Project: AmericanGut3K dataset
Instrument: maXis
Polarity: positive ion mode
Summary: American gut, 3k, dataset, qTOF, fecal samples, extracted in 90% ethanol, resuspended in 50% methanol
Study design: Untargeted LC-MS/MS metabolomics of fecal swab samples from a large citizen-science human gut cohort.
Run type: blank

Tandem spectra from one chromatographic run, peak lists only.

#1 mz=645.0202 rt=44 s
strong (>30%): 290.8711 381.2234 413.3244 436.9474 485.9351 495.0852 496.4352 506.2547 507.8097 546.8594 583.1415 596.7265 596.9803 645.0178

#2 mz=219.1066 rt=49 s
strong (>30%): 217.1041
medium (5-30%): 136.9450 158.1158 165.0915 178.9178 187.0073 190.9603 195.0143 196.9441 207.0427

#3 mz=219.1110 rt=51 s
strong (>30%): 167.0200 217.1054 219.1072
medium (5-30%): 130.8533 141.9557 174.9382 175.1114 177.9266 184.9855 194.9305 195.9407 208.0439 212.9528

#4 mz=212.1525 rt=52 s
strong (>30%): 195.1222
medium (5-30%): 89.0610 102.9704 125.0940 134.0768 138.0897 143.9988 165.0486 165.1070 175.8837 184.0259 188.9734 196.1250
weak (<5%): 198.7977

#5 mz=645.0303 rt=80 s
strong (>30%): 175.0318 245.0762 367.8471 518.4814 534.2611 543.8223 566.0502 582.6031 589.7824 598.8415 604.8487 622.0273 624.8685 638.5980

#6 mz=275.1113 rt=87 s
strong (>30%): 275.1097
medium (5-30%): 143.0034 198.9648 201.0122 227.0584 231.0868 249.9312 266.0071
weak (<5%): 216.9328

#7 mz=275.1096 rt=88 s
strong (>30%): 275.1115
medium (5-30%): 200.9489 206.9889 234.8688 250.9417 268.0289
weak (<5%): 154.9389 174.8791 197.0466 205.0485 257.1420 259.1152

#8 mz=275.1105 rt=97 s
strong (>30%): 275.1102
medium (5-30%): 231.0864
weak (<5%): 211.9849 214.9024 228.9984 246.9748

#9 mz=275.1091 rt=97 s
strong (>30%): 275.1089
medium (5-30%): 99.9909
weak (<5%): 175.1169 198.9285 221.9979 231.0838 232.9207 235.0224 252.9680 257.0031 259.1128 272.8498

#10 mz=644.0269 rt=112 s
strong (>30%): 206.9465 230.7368 336.8734 471.2160
medium (5-30%): 468.8183 478.8661 486.9458 528.8568

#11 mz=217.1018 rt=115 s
strong (>30%): 138.0694 138.1358 151.9301 152.8596 157.0748 162.0051 169.9305 176.1102 176.9330 177.0513 189.9996 194.9417 200.1278 213.0154

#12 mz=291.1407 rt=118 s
strong (>30%): 291.1411
medium (5-30%): 195.0178 209.0425 215.1650 217.9820 228.1992 230.9870 250.9328 252.0351 259.1115 260.1186 263.0528 271.2395 275.2537

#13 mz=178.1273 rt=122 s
strong (>30%): 91.0560 100.9915 103.0363 119.0481 130.9994 134.9600 147.0760 155.0318 155.9698

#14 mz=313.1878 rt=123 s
strong (>30%): 147.0645 279.1459
medium (5-30%): 87.0399 102.9716 103.0381 133.0144 163.0023 176.9709 191.0945 192.0943 269.1534 276.9139 280.1441 297.1391

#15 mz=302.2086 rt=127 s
strong (>30%): 89.0595 283.1751
medium (5-30%): 133.0855 177.1112 284.1790
weak (<5%): 90.0632 107.0686 134.0878 151.0968 178.1183 195.1245 239.1487 283.1006 285.1820

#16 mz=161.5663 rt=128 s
strong (>30%): 113.0350 126.0442 139.0539 148.0588
medium (5-30%): 89.0581 91.0232 119.0051 140.0545

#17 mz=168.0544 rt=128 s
strong (>30%): 168.0561
medium (5-30%): 84.9588 117.0668 125.9880 126.0470 133.0155 136.0430 139.0522 143.9934 148.0601 162.0114
weak (<5%): 120.9801 126.9408 151.0979

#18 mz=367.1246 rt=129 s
strong (>30%): 207.0526 321.1236
medium (5-30%): 233.0503 251.0904 259.1018 277.0961 305.0780 309.0162 322.1253 339.2232 359.2459 365.1693
weak (<5%): 209.0622 219.0009

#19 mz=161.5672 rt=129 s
strong (>30%): 126.0428 139.0503 148.0543
medium (5-30%): 84.9609 100.9930 137.0065 145.0163

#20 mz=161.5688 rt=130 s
strong (>30%): 99.0193 100.9903 113.9631 125.9691 126.0449 135.0502 139.0504

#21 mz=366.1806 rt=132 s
strong (>30%): 347.1657
medium (5-30%): 140.0653 204.1277 243.0257 246.9878 292.9058 317.1993 345.9727 347.0916 348.1729 349.1312 349.1776 366.1767

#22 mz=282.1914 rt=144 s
strong (>30%): 89.0582 282.1927
medium (5-30%): 87.0457 129.0751 131.0568 133.0901 137.0041 141.1260 177.1141 207.1100 207.1288 223.0714 265.1686 276.9713

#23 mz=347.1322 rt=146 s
strong (>30%): 347.1289
medium (5-30%): 119.0792 133.0783 180.9337 232.9613 237.9221 254.9170 261.0673 301.1276 303.1050 311.0421 319.0642 328.1912 345.1477

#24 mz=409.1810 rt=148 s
strong (>30%): 407.1890 409.1825
weak (<5%): 140.0683 235.8472 262.8791 339.2255 349.1819 350.1963 362.9771 363.0105 363.1606 383.9796 392.7989 407.1180

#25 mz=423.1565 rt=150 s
strong (>30%): 421.1692 423.1613
medium (5-30%): 156.0698 207.0493 250.0023 251.0777 265.0963 299.0642 310.9949 354.9952 356.4356 363.1583 365.1414 383.6575

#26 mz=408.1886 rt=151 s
strong (>30%): 349.1841 408.1851
medium (5-30%): 156.0152 193.0593 224.9418 239.9267 261.9965 305.1632 334.3458 359.2409 367.8104 380.9377 385.9977 396.9482

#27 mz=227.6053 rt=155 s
strong (>30%): 161.0658 183.0782 205.0897 207.0564
medium (5-30%): 95.0835 126.0454 139.0535 145.0194 163.0238 174.0693 181.0399 189.0454 224.8639 225.0624

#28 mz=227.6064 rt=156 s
strong (>30%): 161.0628 205.0934 207.0524
medium (5-30%): 114.9704 126.0424 129.9686 139.0534 141.0582 145.0183 181.9506 183.0742 189.0422 196.0874 204.8577

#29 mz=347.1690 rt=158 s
strong (>30%): 347.1707
medium (5-30%): 158.9298 159.0786 160.0445 172.0470 239.0313 257.0375 275.1368 287.1494 293.1155 300.9568 345.1014 345.1483
weak (<5%): 258.1807

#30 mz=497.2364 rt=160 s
strong (>30%): 495.2400 497.2358
weak (<5%): 139.0743 209.1040 233.0608 253.1886 349.1771 352.0964 378.9090 391.2243 419.2256 427.7656 468.0599 495.1774
